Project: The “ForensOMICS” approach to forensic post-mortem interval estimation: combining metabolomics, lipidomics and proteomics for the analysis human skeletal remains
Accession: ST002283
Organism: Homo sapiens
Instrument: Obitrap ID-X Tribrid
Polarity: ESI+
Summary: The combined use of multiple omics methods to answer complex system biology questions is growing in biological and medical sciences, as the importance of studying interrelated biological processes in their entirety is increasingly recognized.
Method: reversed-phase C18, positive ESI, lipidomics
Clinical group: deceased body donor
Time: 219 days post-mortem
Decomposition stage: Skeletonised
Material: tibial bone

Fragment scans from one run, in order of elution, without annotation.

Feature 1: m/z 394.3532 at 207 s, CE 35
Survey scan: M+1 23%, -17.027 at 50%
(376.108 100.0%), (221.958 95.3%), (218.190 94.2%), (169.163 91.2%), (216.867 88.6%), (306.229 88.1%), (370.789 85.2%), (216.951 82.9%), (211.971 82.7%)

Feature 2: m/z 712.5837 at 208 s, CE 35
(89.060 100.0%), (86.097 86.7%), (133.086 64.1%), (667.530 43.2%), (245.187 35.0%), (246.190 23.5%), (395.355 23.3%), (102.891 21.6%), (185.072 19.7%), (216.776 19.0%), (199.868 18.6%), (544.492 18.4%), (259.273 18.3%), (129.975 17.7%)

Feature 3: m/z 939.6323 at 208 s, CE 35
(658.932 100.0%), (478.282 91.4%), (556.927 89.7%), (297.933 83.7%), (347.389 78.0%), (169.017 70.0%), (151.988 58.8%), (129.873 58.3%), (108.072 51.0%), (109.873 51.0%), (120.937 50.9%)

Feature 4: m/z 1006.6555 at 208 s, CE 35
(321.133 100.0%), (219.174 74.2%), (163.112 73.9%), (653.255 72.2%), (988.540 69.3%), (765.386 69.2%), (950.860 61.0%), (709.318 60.6%), (617.786 60.2%), (149.060 59.2%), (415.176 58.1%), (289.715 57.4%), (380.461 56.3%), (476.294 49.8%), (660.882 48.4%), (107.049 43.8%), (137.132 42.7%), (139.839 40.0%)

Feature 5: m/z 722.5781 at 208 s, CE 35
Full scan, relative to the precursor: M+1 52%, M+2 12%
(231.172 100.0%), (86.097 95.2%), (447.362 60.2%), (419.367 59.5%), (564.441 49.2%), (677.526 45.9%), (465.372 19.4%), (649.531 19.0%), (185.166 16.3%), (344.257 15.5%), (132.103 12.5%), (546.430 12.3%), (213.161 11.3%), (578.457 8.0%), (464.389 7.5%), (290.286 6.5%), (334.276 6.0%), (413.280 5.9%)

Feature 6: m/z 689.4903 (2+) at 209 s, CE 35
(245.185 100.0%), (447.358 68.7%), (419.363 53.0%), (578.451 49.6%), (691.528 40.8%), (465.368 22.2%), (663.541 20.4%), (173.466 18.5%), (173.456 16.9%), (147.358 14.7%), (199.180 14.5%), (227.175 12.5%), (532.447 11.5%), (358.270 10.3%), (200.164 9.1%), (147.368 8.6%), (147.348 7.9%), (132.101 7.8%)

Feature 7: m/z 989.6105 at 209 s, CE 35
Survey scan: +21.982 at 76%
(989.619 100.0%), (961.613 89.7%), (449.352 86.0%), (477.346 76.0%), (640.410 68.5%), (159.091 60.8%), (495.359 55.5%), (658.422 54.4%), (467.361 54.0%), (864.716 42.8%), (350.295 36.9%), (136.075 31.5%), (195.163 30.9%), (133.085 29.5%), (120.080 25.2%)

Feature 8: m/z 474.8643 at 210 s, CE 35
(89.059 100.0%), (96.027 94.2%), (95.939 91.9%), (163.048 85.9%), (363.869 83.3%), (80.110 82.2%), (213.072 78.5%)

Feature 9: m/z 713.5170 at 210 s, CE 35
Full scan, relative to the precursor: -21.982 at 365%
(713.524 100.0%), (600.439 21.2%), (487.355 8.9%), (683.513 4.0%), (570.428 3.6%), (374.271 3.6%), (554.434 3.5%), (89.060 2.9%), (223.840 2.2%), (530.274 2.1%), (287.715 2.1%), (133.087 2.1%), (665.344 2.1%), (621.882 2.0%), (425.038 1.9%), (342.760 1.9%), (169.993 1.8%), (129.044 1.7%)

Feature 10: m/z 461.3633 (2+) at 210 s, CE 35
(173.464 100.0%), (133.085 92.1%), (177.112 50.3%), (318.195 49.2%), (221.138 43.2%), (173.455 21.3%), (547.330 19.9%), (391.404 19.8%), (179.129 16.4%), (641.079 15.2%), (360.215 14.9%), (212.224 14.5%), (270.103 13.6%), (161.555 12.8%), (165.772 12.7%), (132.763 11.7%), (152.616 10.8%), (116.811 10.5%)

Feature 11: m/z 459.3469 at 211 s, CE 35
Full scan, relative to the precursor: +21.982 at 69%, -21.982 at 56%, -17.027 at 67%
(69.070 100.0%), (207.137 50.0%), (128.086 40.5%), (359.849 38.7%)

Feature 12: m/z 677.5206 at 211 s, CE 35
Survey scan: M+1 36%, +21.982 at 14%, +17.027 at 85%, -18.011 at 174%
(86.096 100.0%), (447.357 38.3%), (231.170 37.5%), (419.364 32.4%), (213.159 13.5%), (99.135 11.1%), (209.827 10.9%)

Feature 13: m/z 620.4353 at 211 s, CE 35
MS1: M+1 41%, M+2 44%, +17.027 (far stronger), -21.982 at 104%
(620.440 100.0%), (603.409 23.6%), (89.059 22.8%), (133.086 20.7%), (277.216 11.4%), (491.283 8.2%), (111.077 7.8%), (348.054 7.6%), (426.733 7.5%), (101.073 7.4%), (141.154 7.1%), (370.050 6.8%), (345.067 6.8%), (335.660 6.6%)

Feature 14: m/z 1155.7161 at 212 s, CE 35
(344.785 100.0%), (256.247 90.2%), (991.755 88.5%), (347.157 85.2%), (457.903 80.7%), (332.295 79.7%), (432.029 76.3%), (261.865 71.5%), (141.924 66.6%)

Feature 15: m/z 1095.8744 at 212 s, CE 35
(173.463 100.0%), (173.454 17.6%), (238.485 7.7%), (435.838 6.0%), (282.390 5.9%), (242.699 5.7%), (182.476 5.7%), (163.484 4.9%), (144.438 4.8%), (129.534 4.8%), (115.393 4.7%), (141.353 4.7%), (152.557 4.6%), (108.839 4.4%), (139.082 4.1%), (119.302 3.7%)

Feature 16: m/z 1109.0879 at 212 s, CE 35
(715.574 100.0%), (541.503 99.7%), (490.226 94.9%), (1056.905 93.9%), (187.965 74.3%), (140.976 71.5%), (109.091 62.0%), (112.917 54.3%), (110.975 52.1%), (110.145 51.4%)

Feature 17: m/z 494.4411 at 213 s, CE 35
(85.101 100.0%), (283.262 88.8%), (71.085 74.3%), (114.857 54.9%), (270.709 50.3%), (85.985 46.7%)

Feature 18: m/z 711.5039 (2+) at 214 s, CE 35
(713.517 100.0%), (600.433 24.8%), (487.350 13.3%), (173.456 6.0%), (173.466 5.6%), (683.504 4.3%), (570.421 3.1%), (554.428 2.2%), (374.266 2.1%), (441.345 2.1%)

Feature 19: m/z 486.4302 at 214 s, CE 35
(350.892 100.0%), (222.099 78.0%), (363.995 77.3%), (379.691 76.7%), (89.060 70.8%), (208.201 68.5%), (270.301 62.3%)

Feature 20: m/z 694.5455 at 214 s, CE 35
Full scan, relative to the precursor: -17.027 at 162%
(86.096 100.0%), (231.170 60.7%), (564.436 50.1%), (419.363 30.8%), (217.154 29.2%), (447.357 28.5%), (578.451 25.7%), (185.165 22.9%), (677.521 20.2%), (433.379 19.5%), (268.126 16.8%), (104.948 16.6%), (465.369 16.0%), (313.744 15.7%), (150.034 13.8%), (296.806 13.8%), (81.979 12.8%)

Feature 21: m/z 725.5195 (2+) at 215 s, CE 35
(173.460 100.0%), (133.085 48.7%), (177.111 25.7%), (718.006 19.4%), (199.125 13.6%), (250.498 12.8%), (681.516 12.2%), (418.185 11.7%), (150.717 11.2%), (820.925 11.0%), (413.252 11.0%), (155.098 10.7%), (213.202 9.1%), (166.089 9.1%), (128.359 7.9%), (134.089 7.9%), (125.621 7.3%)

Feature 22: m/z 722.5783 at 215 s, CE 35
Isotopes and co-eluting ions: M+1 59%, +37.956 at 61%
(86.097 100.0%), (231.172 69.7%), (677.526 44.1%), (461.377 43.8%), (217.156 42.9%), (419.364 37.3%), (447.361 36.9%), (564.441 35.9%), (433.381 24.9%), (578.456 19.7%), (213.161 16.7%), (344.253 15.6%), (248.304 12.5%), (371.394 12.2%), (287.111 11.5%), (98.126 10.2%)

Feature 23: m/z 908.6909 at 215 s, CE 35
(858.050 100.0%), (529.655 90.2%), (669.855 87.2%), (256.281 74.4%), (337.807 71.7%), (226.182 67.0%), (130.895 55.7%), (97.998 47.1%), (96.932 46.1%), (97.911 41.7%)

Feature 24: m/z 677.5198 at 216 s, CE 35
(86.096 100.0%), (535.230 42.9%), (87.969 39.5%), (383.841 36.2%)

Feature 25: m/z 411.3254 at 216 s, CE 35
(411.326 100.0%), (69.070 29.8%), (229.203 21.0%), (207.235 20.4%), (111.050 19.1%), (374.118 18.4%), (388.308 18.1%), (200.064 16.8%)

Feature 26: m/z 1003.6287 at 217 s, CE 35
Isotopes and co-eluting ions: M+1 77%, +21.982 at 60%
(491.363 100.0%), (654.426 86.4%), (582.292 81.2%), (359.738 60.8%), (313.718 55.3%), (309.305 53.7%), (203.923 50.5%), (112.915 41.0%), (111.964 37.8%)

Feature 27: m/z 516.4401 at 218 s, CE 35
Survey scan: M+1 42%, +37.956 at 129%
(516.440 100.0%), (446.363 15.7%), (400.358 9.7%), (428.352 9.2%), (180.066 7.4%), (449.013 6.8%), (465.707 6.0%), (321.980 6.0%), (160.126 6.0%), (76.940 6.0%), (111.896 5.9%), (118.957 5.9%), (328.169 5.9%), (326.747 5.7%), (223.066 5.6%), (280.989 5.5%), (470.982 5.4%), (164.842 5.4%)

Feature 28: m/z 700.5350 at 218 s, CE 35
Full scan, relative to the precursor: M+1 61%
(89.060 100.0%), (133.086 82.4%), (177.113 39.6%), (542.715 33.3%), (99.893 32.0%), (143.879 31.8%), (87.891 31.6%), (81.063 30.0%), (257.197 29.8%), (314.024 27.7%), (213.945 27.0%), (125.000 26.2%)

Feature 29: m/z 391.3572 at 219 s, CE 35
(149.023 100.0%), (89.059 34.0%), (71.085 32.5%), (300.204 29.3%), (114.916 27.9%), (286.834 27.9%), (337.244 27.5%), (230.000 26.6%), (109.862 26.3%), (175.990 25.3%)

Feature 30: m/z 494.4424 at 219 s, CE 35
(449.361 100.0%), (403.356 66.6%), (89.059 66.0%), (71.085 60.1%), (431.352 38.5%), (472.204 38.1%), (85.101 35.5%), (295.356 33.8%), (417.006 33.5%), (276.284 32.9%), (81.070 32.0%), (291.322 31.4%), (357.943 30.1%), (110.144 28.1%)

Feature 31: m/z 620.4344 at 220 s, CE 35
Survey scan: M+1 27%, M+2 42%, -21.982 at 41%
(620.442 100.0%), (603.408 34.8%), (133.086 31.4%), (89.059 29.0%), (277.216 23.0%), (390.409 20.5%), (233.190 18.9%), (121.064 14.4%), (603.355 13.7%), (216.863 11.0%), (122.098 11.0%), (195.815 10.4%), (550.188 10.3%), (115.040 9.5%)

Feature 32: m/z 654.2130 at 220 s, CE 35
(89.059 100.0%), (194.878 75.0%), (176.062 70.7%), (319.836 64.3%), (401.134 64.2%), (325.221 62.5%), (93.111 59.6%), (518.884 58.6%), (555.280 58.2%), (138.137 55.6%), (162.826 52.4%), (142.957 52.2%)

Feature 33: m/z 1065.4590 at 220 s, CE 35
(435.749 100.0%), (300.885 88.3%), (486.391 87.4%), (678.504 86.0%), (448.427 80.4%), (235.014 77.0%), (357.652 76.1%), (270.267 70.9%), (228.109 67.3%), (118.135 62.4%), (168.180 60.0%)

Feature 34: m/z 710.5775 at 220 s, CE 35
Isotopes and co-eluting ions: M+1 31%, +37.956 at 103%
(86.097 100.0%), (231.172 93.7%), (407.366 47.6%), (552.440 47.5%), (665.526 40.3%), (435.361 39.2%), (185.166 16.9%), (453.373 16.9%), (637.530 14.3%), (213.161 14.1%), (89.060 9.9%), (132.102 9.6%), (344.257 9.1%), (534.431 9.0%), (322.274 7.5%), (413.277 6.2%), (566.459 5.7%), (133.086 5.2%)

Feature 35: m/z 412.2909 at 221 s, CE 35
(87.044 100.0%), (125.014 52.8%), (111.983 48.1%), (146.821 47.6%)

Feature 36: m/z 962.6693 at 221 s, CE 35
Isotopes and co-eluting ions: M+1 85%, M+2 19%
(133.086 100.0%), (761.829 39.0%), (236.295 37.4%), (527.381 35.5%), (194.813 33.2%), (131.966 32.3%), (149.098 31.7%), (149.923 29.1%)

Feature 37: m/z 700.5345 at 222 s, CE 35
(89.060 100.0%), (133.086 61.6%), (177.113 40.1%), (700.526 24.3%), (426.977 20.2%), (131.071 19.7%), (392.374 18.1%), (269.040 17.9%), (460.006 17.3%), (218.191 16.6%)

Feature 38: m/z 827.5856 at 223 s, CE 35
(655.200 100.0%), (481.181 98.8%), (89.059 90.4%), (123.023 62.5%), (100.876 57.2%), (102.004 52.0%)

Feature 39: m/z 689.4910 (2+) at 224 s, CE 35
(173.461 100.0%), (184.073 48.7%), (691.534 39.6%), (231.170 37.6%), (147.353 37.1%), (147.363 37.1%), (433.379 34.3%), (461.373 28.6%), (578.450 21.0%), (147.345 18.4%), (133.085 17.6%), (245.186 15.4%), (937.425 14.5%), (319.790 13.5%), (147.372 13.5%), (230.666 13.0%), (266.661 12.9%), (308.003 12.8%)

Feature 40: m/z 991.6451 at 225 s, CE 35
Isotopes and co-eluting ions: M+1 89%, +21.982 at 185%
(582.290 100.0%), (564.280 33.7%), (120.080 14.8%), (318.143 12.3%), (417.212 7.9%), (207.113 6.9%), (389.218 5.9%), (300.133 5.2%), (435.223 5.1%), (554.296 5.0%), (465.211 4.6%), (536.286 4.1%), (549.878 3.9%), (709.492 3.8%), (546.268 3.8%), (979.484 3.6%), (255.720 3.5%), (857.026 3.5%)

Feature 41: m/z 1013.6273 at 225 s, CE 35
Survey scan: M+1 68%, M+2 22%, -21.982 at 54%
(1013.623 100.0%), (866.556 10.0%), (620.436 5.5%), (767.490 4.0%), (820.551 3.5%), (721.486 2.2%), (666.444 1.7%), (604.269 1.6%), (723.459 1.5%), (705.487 1.4%), (519.378 1.3%), (358.136 1.1%), (352.163 1.1%), (745.350 1.1%), (822.531 0.9%), (969.602 0.9%), (776.529 0.8%), (386.446 0.7%)

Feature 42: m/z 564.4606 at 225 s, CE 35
(89.059 100.0%), (133.085 61.6%), (104.107 59.6%), (333.245 37.7%), (80.031 33.6%), (375.869 33.2%), (177.111 30.7%), (239.126 30.6%)

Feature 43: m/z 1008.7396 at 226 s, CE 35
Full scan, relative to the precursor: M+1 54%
(464.066 100.0%), (532.748 98.8%), (639.296 87.4%), (599.836 86.0%), (269.238 81.3%), (225.146 77.4%), (110.031 46.5%)

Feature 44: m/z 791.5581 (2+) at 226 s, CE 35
(793.549 100.0%), (173.465 31.4%), (173.455 18.2%), (133.086 4.6%), (609.521 3.1%), (788.045 3.0%), (1066.391 3.0%), (650.322 2.7%), (812.878 2.6%), (263.176 2.6%), (293.933 2.5%), (245.642 2.4%), (475.407 2.4%), (397.182 2.4%), (168.362 2.4%), (213.710 2.4%), (372.926 2.4%), (136.500 2.0%)

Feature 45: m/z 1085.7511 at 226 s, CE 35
(1085.749 100.0%), (348.654 5.0%), (916.770 5.0%), (468.973 4.6%), (510.502 4.6%), (222.783 4.3%), (345.851 4.1%), (323.343 4.0%), (120.850 2.7%), (122.096 2.6%)

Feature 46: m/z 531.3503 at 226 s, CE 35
(531.348 100.0%), (363.790 8.7%), (205.921 8.2%), (254.734 8.1%), (180.115 7.7%), (185.948 7.7%), (139.184 7.2%)

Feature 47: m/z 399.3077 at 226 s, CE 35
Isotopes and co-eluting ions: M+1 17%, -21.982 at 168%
(399.307 100.0%), (138.170 2.1%), (258.814 2.1%), (316.839 2.0%), (111.044 2.0%)

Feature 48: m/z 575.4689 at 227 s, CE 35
(557.461 100.0%), (180.867 66.3%), (275.082 64.4%), (226.119 64.0%), (426.898 62.8%), (517.371 62.1%), (119.105 61.1%)

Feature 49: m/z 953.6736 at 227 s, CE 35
(953.672 100.0%), (775.203 4.1%), (339.366 4.0%), (478.786 3.8%), (209.759 3.7%), (195.125 3.6%), (355.333 3.6%), (110.041 2.3%), (106.845 2.3%)

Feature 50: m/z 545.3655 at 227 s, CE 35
(545.364 100.0%), (487.357 4.2%), (190.923 3.9%), (134.096 3.8%), (452.158 3.5%), (71.998 3.4%)

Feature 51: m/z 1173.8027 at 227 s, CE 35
(1173.801 100.0%), (637.322 4.6%), (755.146 4.2%), (384.372 3.9%), (198.066 3.8%), (191.849 3.5%), (305.859 3.4%), (185.872 3.0%), (112.082 2.2%)

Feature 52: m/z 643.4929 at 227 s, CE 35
(643.485 100.0%), (89.059 81.9%), (296.230 66.9%), (625.422 59.7%), (95.085 55.2%), (109.101 41.8%), (454.360 41.6%), (97.101 40.6%), (528.850 38.4%), (79.059 37.9%), (306.817 36.6%), (133.086 35.6%), (265.264 35.4%)

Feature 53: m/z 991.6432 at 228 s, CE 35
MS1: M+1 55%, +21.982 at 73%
(582.291 100.0%), (564.280 34.9%), (120.080 21.5%), (207.112 18.1%), (596.306 14.7%), (318.144 13.7%), (417.213 9.8%), (389.219 8.9%), (546.267 6.6%), (554.299 6.0%), (300.133 5.8%), (447.201 5.0%), (578.298 4.9%), (354.180 4.9%), (217.096 4.7%), (174.127 4.6%), (336.153 4.5%), (231.112 4.4%)

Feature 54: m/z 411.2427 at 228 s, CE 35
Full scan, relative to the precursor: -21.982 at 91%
(329.176 100.0%), (347.188 29.9%), (294.718 29.0%), (72.072 28.8%), (243.006 28.3%), (121.928 27.8%), (378.460 26.0%), (222.893 24.4%), (73.949 23.7%)

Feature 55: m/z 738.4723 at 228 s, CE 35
(738.468 100.0%), (263.969 10.8%), (279.324 10.0%), (265.156 8.1%), (247.244 8.0%), (258.742 7.6%), (244.025 7.3%), (154.934 7.1%), (130.127 6.8%), (133.941 6.5%), (141.038 6.0%), (125.167 5.9%), (93.031 4.0%)

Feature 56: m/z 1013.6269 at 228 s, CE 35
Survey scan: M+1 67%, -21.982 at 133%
(1013.627 100.0%), (866.558 11.1%), (620.437 4.5%), (767.493 4.1%), (820.555 3.5%), (519.376 2.5%), (995.619 1.8%), (721.488 1.7%), (969.594 1.7%), (745.354 1.5%), (848.545 1.5%), (753.475 1.4%), (776.523 1.4%), (749.481 1.4%), (723.466 1.3%), (717.584 1.2%), (705.491 1.2%), (391.225 1.2%)

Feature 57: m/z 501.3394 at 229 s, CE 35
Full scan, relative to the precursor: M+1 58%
(501.339 100.0%), (319.135 6.9%), (323.211 3.9%), (464.977 3.9%), (329.767 3.4%), (442.163 3.4%), (106.878 3.4%), (165.832 3.3%), (275.023 3.2%), (115.118 3.1%), (82.919 2.9%), (175.155 2.8%)

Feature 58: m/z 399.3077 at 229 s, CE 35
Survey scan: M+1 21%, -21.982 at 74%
(399.307 100.0%), (296.295 2.1%), (111.001 1.8%), (122.953 1.7%), (132.154 1.7%), (395.799 1.6%), (347.980 1.6%), (102.953 1.5%), (94.978 1.4%)

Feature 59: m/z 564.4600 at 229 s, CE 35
(89.059 100.0%), (378.374 71.1%), (376.393 59.6%), (133.086 59.6%), (252.268 48.2%), (295.225 45.4%), (362.853 34.3%), (213.171 32.5%), (104.970 29.9%), (103.901 29.8%)

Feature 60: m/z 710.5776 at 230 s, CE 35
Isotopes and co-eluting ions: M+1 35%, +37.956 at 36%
(217.156 100.0%), (86.097 90.5%), (566.456 62.2%), (449.377 56.7%), (665.525 56.2%), (421.382 48.5%), (637.531 19.8%), (330.241 19.4%), (213.161 19.3%), (185.166 15.5%), (548.446 14.7%), (467.387 11.1%), (466.404 10.6%), (336.291 10.0%), (520.451 7.7%), (399.263 7.5%), (453.371 7.1%), (292.301 5.6%)

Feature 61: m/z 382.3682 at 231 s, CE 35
(164.920 100.0%), (97.882 70.3%), (62.907 65.1%), (135.009 65.0%), (91.983 56.6%), (151.018 54.2%)

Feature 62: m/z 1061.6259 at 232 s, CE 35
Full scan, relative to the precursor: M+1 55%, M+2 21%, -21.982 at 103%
(1061.626 100.0%), (914.558 13.9%), (815.491 6.6%), (668.437 6.4%), (868.554 4.1%), (896.552 2.6%), (604.273 2.5%), (769.482 2.4%), (1043.619 2.4%), (117.957 2.3%), (793.354 2.1%), (753.493 1.9%), (567.375 1.8%), (117.961 1.7%), (1017.607 1.7%), (714.446 1.7%), (771.464 1.6%), (870.524 1.6%)

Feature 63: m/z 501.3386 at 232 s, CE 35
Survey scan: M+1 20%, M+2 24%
(501.339 100.0%), (369.806 5.3%), (456.739 5.1%), (257.842 4.9%)

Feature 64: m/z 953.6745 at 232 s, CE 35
(953.672 100.0%), (177.111 8.2%), (755.106 7.7%), (424.851 6.9%), (560.172 6.8%), (387.437 6.8%), (484.163 6.5%), (276.090 6.3%), (356.319 6.1%), (565.209 6.0%), (283.328 5.7%), (133.085 5.2%), (149.182 4.8%), (161.117 4.7%), (126.039 4.6%), (119.147 3.6%)

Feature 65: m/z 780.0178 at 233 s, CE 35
(636.424 100.0%), (471.715 50.5%), (712.310 46.2%), (153.918 39.9%), (189.769 37.9%), (143.175 36.9%), (130.934 33.5%), (148.018 32.8%), (174.094 31.9%), (148.048 29.5%), (91.055 26.4%)

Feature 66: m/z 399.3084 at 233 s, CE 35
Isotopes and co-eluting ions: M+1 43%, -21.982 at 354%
(305.313 100.0%), (121.065 98.2%), (291.143 96.0%), (182.909 94.0%), (158.198 90.6%), (110.921 89.8%), (96.091 86.3%), (316.821 86.2%), (123.916 84.9%)

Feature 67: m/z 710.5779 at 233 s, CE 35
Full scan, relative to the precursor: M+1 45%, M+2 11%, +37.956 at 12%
(217.156 100.0%), (86.097 94.7%), (566.456 61.2%), (449.377 60.5%), (421.382 56.9%), (665.526 54.3%), (637.530 20.3%), (330.241 18.9%), (185.166 17.8%), (213.161 17.2%), (467.388 12.5%), (548.446 12.2%), (466.404 9.0%), (336.292 8.5%), (520.451 7.9%), (118.087 7.9%), (399.263 6.4%), (292.302 5.6%)

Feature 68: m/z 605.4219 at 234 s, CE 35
(605.425 100.0%), (146.930 4.3%), (256.867 4.3%), (257.064 4.1%), (348.987 4.0%), (242.123 3.8%), (294.720 3.7%), (346.655 3.6%)

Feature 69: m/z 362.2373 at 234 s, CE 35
(164.920 100.0%), (74.043 68.8%), (100.081 66.4%), (149.155 62.7%), (164.949 62.1%), (101.109 61.4%), (322.680 59.0%), (101.113 57.8%)

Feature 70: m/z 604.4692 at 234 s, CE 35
(89.059 100.0%), (577.910 91.7%), (383.933 90.2%)

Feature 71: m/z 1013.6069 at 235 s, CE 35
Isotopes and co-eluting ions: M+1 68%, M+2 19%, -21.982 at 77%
(1013.605 100.0%), (942.568 14.6%), (829.485 9.8%), (783.479 8.0%), (896.563 6.5%), (682.417 6.2%), (636.412 5.9%), (519.355 3.5%), (501.344 1.5%), (681.433 0.7%), (473.350 0.7%), (351.132 0.7%), (924.555 0.7%), (828.499 0.6%), (182.057 0.6%), (210.052 0.5%), (810.491 0.5%), (535.251 0.5%)

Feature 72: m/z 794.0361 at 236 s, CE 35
(642.886 100.0%), (424.269 98.9%), (133.086 95.3%), (571.928 94.1%), (225.105 93.0%), (571.875 89.0%), (172.011 81.2%), (177.049 75.2%), (163.936 71.3%), (128.108 57.1%)

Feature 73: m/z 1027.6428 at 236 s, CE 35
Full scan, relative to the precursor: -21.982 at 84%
(1027.643 100.0%), (880.573 9.5%), (767.492 5.6%), (620.439 4.3%), (834.569 3.9%), (721.484 2.5%), (983.615 2.5%), (723.466 2.4%), (749.481 2.2%), (759.367 2.1%), (618.289 2.1%), (790.546 2.0%), (519.376 1.7%), (471.220 1.7%), (950.713 1.3%), (705.491 1.2%), (437.213 1.2%), (483.707 1.2%)

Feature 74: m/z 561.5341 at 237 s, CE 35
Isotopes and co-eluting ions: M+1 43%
(561.534 100.0%), (543.523 7.2%), (173.461 2.2%)
